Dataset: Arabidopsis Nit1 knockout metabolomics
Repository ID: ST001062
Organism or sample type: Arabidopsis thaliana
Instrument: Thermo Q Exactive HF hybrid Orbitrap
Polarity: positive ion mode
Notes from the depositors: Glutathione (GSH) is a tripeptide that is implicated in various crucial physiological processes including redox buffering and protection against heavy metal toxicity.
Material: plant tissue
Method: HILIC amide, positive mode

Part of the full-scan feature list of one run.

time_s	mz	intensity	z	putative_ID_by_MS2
3	100.0759	8.8e6	-
4	231.1164	1.0e7	-
52	663.4541	1.5e7	1	C42H64O4P+
52	536.1659	1.4e7	1
52	680.4809	7.8e6	1
57	226.1803	8.2e6	1	C13H24NO2+
57	235.1476	7.5e6	1
57	247.2269	4.9e6	1	C14H31O3+
61	207.1593	1.1e7	1	C10H23O4+
61	163.1329	1.3e7	1
62	228.1960	2.5e7	1	C13H26NO2+
62	234.0982	2.1e7	1
62	364.1151	7.0e6	1	C17H22N3O2S2+
62	239.1279	9.7e6	1	C13H19O4+
62	256.1545	5.7e6	1	C13H22NO4+
62	334.1044	5.3e6	1	C16H20N3OS2+
63	171.1492	6.8e7	1
63	214.1802	8.7e6	1
63	220.0826	4.7e6	-	7-Methylsulfinylheptyl isothiocyanate, C9H17NOS2 [M+H]+
63	149.1173	1.8e7	1
64	216.1417	6.9e6	-
65	202.1260	1.5e9	1	9-methanesulfinylnonanenitrile, C10H19NOS [M+H]+
65	138.1278	9.7e6	1	C9H16N+
65	240.0819	9.7e6	1
65	247.1839	9.6e6	1	C12H27N2OS+
65	224.1079	8.7e6	1
65	251.1854	6.3e6	1
66	341.2801	2.6e7	1	CUDA (internal standard), C19H36N2O3 [M+H]+
66	192.0511	6.1e6	-
66	205.0972	1.4e7	1
67	188.1104	3.8e8	1
67	178.0356	2.0e8	1	sulforaphane, C6H11NOS2 [M+H]+
67	114.0373	4.9e7	1
67	172.1333	2.2e7	1	C9H18NO2+
67	164.0199	7.4e6	1	C5H10NOS2+
68	191.1101	5.2e7	1	C9H19O2S+
69	131.0526	1.0e8	1	C6H11OS+
69	174.0949	7.7e7	1	C8H16NOS+
69	103.0577	4.1e7	1	C5H11S+
69	148.0791	1.3e7	1
69	80.0495	5.0e6	-
70	193.1436	8.2e7	1	C9H21O4+
70	210.1702	2.5e7	1	C9H24NO4+
70	204.1443	1.0e7	1
70	117.0911	1.0e7	1	C6H13O2+
70	215.1255	4.9e6	1
70	121.0860	1.0e7	1
70	117.0369	4.7e6	-	C5H9OS+
71	96.0808	4.9e6	-	C6H10N+
71	160.0791	7.1e8	1	C7H14NOS+
71	205.1371	6.6e6	1	C9H21N2OS+
72	147.0474	6.1e6	-
72	179.0738	1.8e7	-	C7H15O3S+
73	158.0965	1.2e7	1
73	221.0923	2.5e7	1
73	146.0634	2.5e9	1	C6H12NOS+
73	129.0369	6.9e7	-	C6H9OS+
73	98.0601	5.7e7	1	C5H8NO+
73	163.0900	4.5e7	1
73	101.0421	3.6e7	1
73	87.0264	2.9e7	1	C4H7S+
73	147.0631	1.6e7	-
73	168.0455	1.4e7	1
73	291.1197	1.3e7	1	C12H23N2O2S2+
73	184.0195	1.0e7	1
73	147.0604	4.8e6	-
74	100.0758	5.3e7	1
74	132.0478	2.1e7	1	C5H10NOS+
74	191.1214	7.1e6	-	C8H19N2OS+
75	130.0652	6.3e6	1
76	175.0868	4.4e7	1	C10H11N2O+
76	205.0974	1.1e8	1	C11H13N2O2+
76	160.0758	2.5e7	1	C10H10NO+
76	529.1822	6.5e6	1	C26H29N2O10+
76	792.5625	6.2e6	1
76	400.1242	9.3e6	1	C17H22NO10+
77	244.1910	7.2e7	1	C13H26NO3+
77	226.1803	4.1e7	1	C13H24NO2+
77	764.5312	3.2e7	1
77	585.4518	5.8e6	1	C37H61O5+
78	336.1081	5.7e6	1	C16H18NO7+
78	114.0915	5.3e7	1
78	236.1139	4.7e6	1
80	230.1753	1.5e7	1	C12H24NO3+
80	212.1647	1.1e7	1
80	421.0534	1.0e7	1
80	400.1241	1.2e8	1	C17H22NO10+
80	237.0694	2.0e7	1	C11H13N2O2S+
81	207.0589	5.7e6	1	C10H11N2OS+
81	198.1490	5.6e6	-
81	216.1596	5.1e6	-
82	465.1660	6.5e6	1
82	435.1554	5.4e6	-
82	170.1176	3.8e7	1	C9H16NO2+
82	188.1282	2.0e7	1	C9H18NO3+
82	348.1192	8.3e6	1	C16H18N3O6+
82	162.0406	6.5e6	1
82	142.1227	4.7e6	-	C8H16NO+
82	180.0689	4.7e6	-
82	323.1239	2.6e8	1	C15H19N2O6+
82	306.0973	1.5e8	1	C15H16NO6+
82	130.0652	6.3e7	1	C9H8N+
82	335.1603	8.5e6	1	C17H23N2O5+
82	344.0533	8.4e6	1
82	350.1502	5.4e6	-
83	336.1079	1.5e8	1	C16H18NO7+
83	353.1345	9.7e7	1	C16H21N2O7+
83	160.0757	2.1e7	1	C10H10NO+
83	380.1099	8.6e6	1
83	374.0639	1.8e7	1	C16H17KNO7+
83	102.1278	5.1e6	-	C6H16N+
84	146.0635	9.2e6	-	C6H12NOS+
84	350.0995	9.8e6	1	C16H20N3O2S2+
85	195.1229	4.5e7	1
85	212.1495	5.6e6	1
85	575.1764	3.0e7	1	C28H31O13+
85	239.1491	8.9e6	1	C10H23O6+
85	256.1757	6.2e6	1	C10H22O6 [M+NH4]+
85	610.2135	5.9e6	1	C28H36NO14+
87	369.1183	1.4e7	1	C17H21O9+
88	89.0710	1.0e7	1
88	151.0966	3.7e7	1
88	168.1231	1.6e7	1
88	79.0213	9.3e6	-
89	243.0742	8.0e6	1
89	463.1591	6.5e6	1
89	207.0766	5.8e6	1	C10H11N2O3+
89	221.0922	2.3e8	1	C11H13N2O3+
89	176.0707	2.7e7	1
89	259.0482	2.0e7	1
89	204.0657	9.2e6	1	C11H10NO3+
91	191.0816	1.4e8	1	C10H11N2O2+
91	174.0551	6.7e6	1	C10H8NO2+
91	146.0602	2.7e7	-
92	229.0376	8.6e6	1
92	213.0637	6.0e6	1
92	116.0530	7.6e6	1	C5H10NS+
92	180.0512	6.0e6	1	C6H14NOS2+
93	123.0554	2.5e7	1	C6H6N2O [M+H]+
95	220.1367	6.9e7	1	C10H22NO2S+
95	203.1102	4.8e6	1
99	323.1240	6.2e6	1	C15H19N2O6+
100	398.1384	6.0e6	1	C17H24N3O6S+
100	144.9822	5.3e7	1
102	139.0503	1.4e7	1
102	121.0397	8.3e6	1	C6H5N2O+
102	186.2217	1.2e8	1	C12H28N+
105	191.0816	6.6e6	1	C10H11N2O2+
106	221.0922	8.0e6	1	C11H13N2O3+
107	322.0924	9.5e6	1	C15H16NO7+
111	100.0758	9.3e6	-
111	206.1212	8.5e6	1	C9H20NO2S+
111	342.1043	5.1e6	1
116	144.9823	5.1e6	-
119	344.1199	8.6e6	1
119	131.0526	4.8e6	1	C6H11OS+
124	436.1816	1.8e8	1
124	239.0915	1.9e7	1	C12H15O5+
124	457.1109	9.5e6	1
124	441.1368	9.3e6	1
124	464.2129	6.3e6	1
124	257.1021	5.0e6	1	C12H17O6+
127	144.9822	1.1e7	-
127	191.1431	1.1e7	1	C13H19O+
128	170.1177	6.6e6	1	C9H16NO2+
128	209.1538	6.5e6	1	C13H21O2+
129	192.0656	9.2e6	1
130	342.1043	5.4e6	1
131	302.1600	2.7e7	1	Phenylethyl 2-Glucoside, C14H20O6 [M+NH4]+
132	207.1381	3.4e7	1	C13H19O2+
132	404.2282	2.7e7	1	C19H34NO8+
132	225.1487	1.5e7	1	C13H21O3+
132	237.1123	9.4e6	1	C13H17O4+
132	322.0923	7.5e6	1	C15H16NO7+
132	302.1238	7.4e6	1
133	298.0971	2.6e7	1	5'-methylthioadenosine, C11H15N5O3S [M+H]+
133	130.1591	1.4e8	1
133	131.1624	1.2e7	1
134	144.9823	2.7e7	1
135	371.2067	5.8e6	1
138	350.2177	5.2e6	1	C16H32NO7+
139	344.1200	1.4e7	1
139	131.0526	8.3e6	1	C6H11OS+
141	369.1184	1.6e7	-	C17H21O9+
141	352.1506	1.3e7	1	C16H22N3O6+
141	398.1384	1.2e7	1
142	130.1591	6.4e6	1
142	288.1444	5.1e6	1
142	431.3926	6.0e6	1
143	116.1435	5.2e6	1
144	169.1898	3.2e7	1
144	368.1278	2.8e7	1	C16H22N3O5S+
144	371.1274	1.8e7	1	C16H23N2O6S+
144	401.1381	1.0e7	1
144	189.0482	8.8e6	1	C10H9N2S+
146	362.1449	5.7e6	1	C15H24NO9+
147	436.1817	6.7e7	1
147	403.3614	9.6e6	1
147	239.0916	8.1e6	1	C12H15O5+
149	150.1427	2.2e8	1
149	91.0693	9.8e6	1
150	147.0475	4.0e7	1
150	298.0972	7.4e6	1	5'-methylthioadenosine, C11H15N5O3S [M+H]+
150	119.0527	6.9e6	1
150	165.0582	3.2e7	1
150	144.0843	1.3e7	1	C7H14NS+
150	302.1601	1.0e7	1	Phenylethyl 2-Glucoside, C14H20O6 [M+NH4]+
151	375.3300	9.2e6	1
153	324.0937	3.1e7	1	C12H22NO5S2+
154	207.1382	1.4e7	1	C13H19O2+
154	404.2283	9.8e6	1	C19H34NO8+
154	400.1065	9.5e6	1	C17H22NO8S+
154	225.1487	6.8e6	1	C13H21O3+
154	298.1863	6.7e6	1
156	102.1277	5.6e8	1	C6H16N+
156	103.1310	3.8e7	1
156	266.2440	6.2e6	1
157	61.0399	6.4e6	-
157	370.0958	1.0e7	1	C16H20NO7S+
159	104.0455	2.6e7	-
159	61.0399	7.5e6	-
159	343.1326	5.4e6	1
161	144.9823	5.6e6	-
165	144.9823	5.3e6	-
165	207.1382	4.7e6	1
167	100.0758	7.9e6	-
168	88.1122	2.9e7	1
170	170.1177	6.3e6	-	C9H16NO2+
170	371.1275	5.7e6	1	C16H23N2O6S+
173	291.2360	1.3e7	1
173	368.1278	8.3e6	1	C16H22N3O5S+
175	324.0936	1.6e7	1	C12H22NO5S2+
176	74.0965	1.8e7	1
178	225.0758	5.6e8	1
178	207.0653	2.8e8	1	C11H11O4+
178	387.1288	1.4e7	1
178	175.0391	8.3e6	1	C10H7O3+
178	409.1108	5.5e6	1
178	364.0876	5.0e6	1	C13H18NO11+
178	386.1210	4.9e6	-
178	432.1867	4.7e6	1	C19H30NO10+
179	404.1554	8.8e7	1
179	425.0846	1.7e7	1
179	147.0441	4.9e6	1
181	147.0951	6.4e6	-
183	147.0951	1.2e7	1
183	538.2286	8.4e6	-
184	207.1381	4.2e7	1
184	387.2016	7.0e6	1
185	160.0758	4.2e7	1	C10H10NO+
186	113.1635	1.3e8	1
186	104.1069	2.1e9	1	C5H14NO [M]+
187	270.2026	1.4e7	1
187	105.1102	1.5e8	1
187	108.1321	6.1e6	-
189	342.1043	1.5e7	1	C12H24NO6S2+
191	164.0740	5.9e7	1
191	103.0578	2.9e7	1	C5H11S+
191	130.0500	5.2e6	-
191	147.0475	5.3e7	1
191	100.0758	1.8e7	1
191	119.0526	9.1e6	1	C5H11OS+
193	286.2742	9.0e6	1
193	100.0758	1.6e7	-
195	147.0474	4.2e7	-
195	130.0499	5.6e6	-
196	100.1121	3.2e7	1
199	220.1181	1.6e8	1	pantothenic acid, C9H17NO5 [M+H]+
201	130.0500	6.3e6	-
201	129.1023	5.5e6	1	C6H13N2O+
202	150.0584	6.4e6	1	C5H12NO2S+
202	225.0758	3.7e8	1
202	207.0654	1.8e8	1
202	404.1554	5.1e7	1
202	425.0847	1.4e7	1
202	387.1288	9.5e6	1
202	364.0877	7.4e6	1	C13H18NO11+
202	175.0391	5.4e6	1	C10H7O3+
202	133.0318	5.4e6	-	C5H9O2S+
205	207.1380	5.0e7	1
205	404.2282	5.8e6	1	C19H34NO8+
205	387.2016	7.9e6	-
207	225.1485	4.7e6	1
208	342.1043	2.3e7	1	C12H24NO6S2+
208	139.0503	1.1e7	1
214	138.0551	8.4e6	1
217	130.0500	8.0e6	-
217	156.1133	5.4e6	1	C7H14N3O+
219	307.0849	9.0e6	1	C12H19O7S+
219	760.5128	1.0e7	1
219	780.5538	6.9e6	1	PC 36:5, C44H78NO8P [M+H]+
219	834.5401	6.0e6	1
219	762.5273	5.1e6	1
219	162.0550	5.0e6	1	Indole-3-carboxylic acid, C9H7NO2 [M+H]+
233	124.0394	6.4e6	1
236	100.0758	1.2e7	-
240	343.0884	6.8e6	1
248	170.1177	6.0e6	-	C9H16NO2+
248	314.1812	5.1e6	1	C12H28NO8+
252	289.0557	1.6e7	1	C11H13O9+
260	780.5538	6.7e6	1	PC 36:5, C44H78NO8P [M+H]+
263	136.0619	7.1e6	-	C5H6N5+
267	136.0619	1.6e7	1	C5H6N5+
270	162.0761	9.9e6	1	C6H12NO4+
279	438.0622	4.9e6	1
280	230.9904	8.7e6	1
280	124.0394	1.4e7	1
280	286.0923	9.3e6	1	C12H16NO7+
281	102.1278	6.6e6	-	C6H16N+
283	117.0850	5.7e8	1
283	233.1629	9.6e7	1
283	118.0820	5.7e6	1
284	118.0883	1.7e7	-
287	268.1042	5.8e7	1	C10H13N5O4 [M+H]+
288	105.1104	6.9e6	1
289	236.1139	3.2e7	1	C10H22NOS2+
289	398.1669	2.1e7	1
289	504.2806	5.3e6	1	C24H42NO10+
289	352.1605	9.6e6	1	C14H26NO9+
291	387.1223	7.8e6	1	C16H23N2O7S+
291	404.1918	5.7e6	1	C18H30NO9+
292	158.0271	4.8e6	1
294	392.0749	5.8e6	1	C16H19KNO8+
294	373.1284	4.9e6	1
296	141.0659	1.2e7	1
297	579.1712	1.8e7	1	Kaempferitrin, C27H30O14 [M+H]+
297	433.1132	4.8e6	1
298	102.1279	7.6e6	-	C6H16N+
300	113.1635	2.4e7	1
300	104.1069	5.4e8	1	C5H14NO [M]+
300	105.1103	3.1e7	1
301	236.1139	5.5e7	1	C10H22NOS2+
301	398.1669	3.7e7	1
301	222.0983	8.0e6	1
301	384.1512	6.1e6	1
302	100.0758	8.6e6	-
302	158.0813	8.0e6	-
305	358.0902	2.9e7	1	C13H21KNO8+
305	193.1259	2.7e7	1	C9H21O2S+
305	355.1788	1.2e7	1
305	342.1163	1.2e7	1	C13H21NNaO8+
305	105.1105	4.9e6	-
307	579.1712	1.9e7	1	Kaempferitrin, C27H30O14 [M+H]+
307	158.0813	8.5e7	1
307	337.1608	2.7e7	1	C13H25N2O8+
307	320.1342	1.4e7	1	C13H22NO8+
307	365.1921	8.5e6	1	C15H29N2O8+
307	364.1717	5.1e6	-
307	433.1132	4.7e6	1
309	222.0983	2.0e7	1
309	384.1513	1.3e7	1
311	160.0758	2.1e7	-	C10H10NO+
311	423.1799	5.9e6	1	C17H31N2O8S+
312	162.0550	5.1e6	1
314	160.0758	3.0e7	-	C10H10NO+
314	520.3403	5.5e6	1
315	253.1284	6.4e6	1	C10H21O7+
315	270.1549	5.8e6	1	C10H24NO7+
316	399.1224	8.2e7	1
316	160.0758	4.6e7	1	C10H10NO+
316	237.0694	4.2e7	1	C11H13N2O2S+
316	496.1059	6.6e6	1
316	206.0511	6.3e6	1
316	130.0652	2.3e7	1
316	518.3246	5.7e6	1
318	162.0948	9.9e6	1	C7H16NOS+
318	520.3403	4.9e6	1
318	85.1322	2.4e7	-
320	85.1322	6.7e7	1
320	169.2572	6.7e6	1
320	510.3557	7.0e7	1
320	346.1499	7.2e6	1	C15H24NO8+
327	121.0648	4.0e7	1	C8H9O+
327	145.0795	2.9e7	-
327	478.1711	3.7e7	1	C23H28NO10+
327	138.0914	2.4e7	1	C8H12NO+
328	90.0914	1.5e7	1
329	138.0914	1.5e7	-	C8H12NO+
330	182.0636	1.3e7	1	C9H12NOS+
330	344.1165	6.1e6	1
330	358.1135	2.6e8	1
330	207.0653	8.9e7	1
330	356.1200	2.7e7	1
330	194.0670	2.5e7	1
330	341.0870	9.7e6	-	Sinapoyl malate, C15H16O9 [M+H]+
330	176.0563	6.6e6	1	C7H14NS2+
330	698.1932	5.4e6	1	C30H36NO18+
331	282.1549	1.1e7	1
332	386.1447	7.9e6	1
332	127.1230	1.3e7	1	C7H15N2+
332	399.1399	5.3e6	1	C17H23N2O9+
333	379.0428	5.0e7	1
333	363.0688	1.3e7	1
333	703.1486	4.7e6	1	C30H32NaO18+
333	88.0758	1.0e7	1
337	277.1661	7.2e7	1	C14H21N4O2+
337	282.1549	1.4e7	1
339	156.1132	6.6e6	1	C7H14N3O+
339	466.2932	5.4e6	1	LPE 17:1, C22H44NO7P [M+H]+
341	112.0506	1.0e7	1
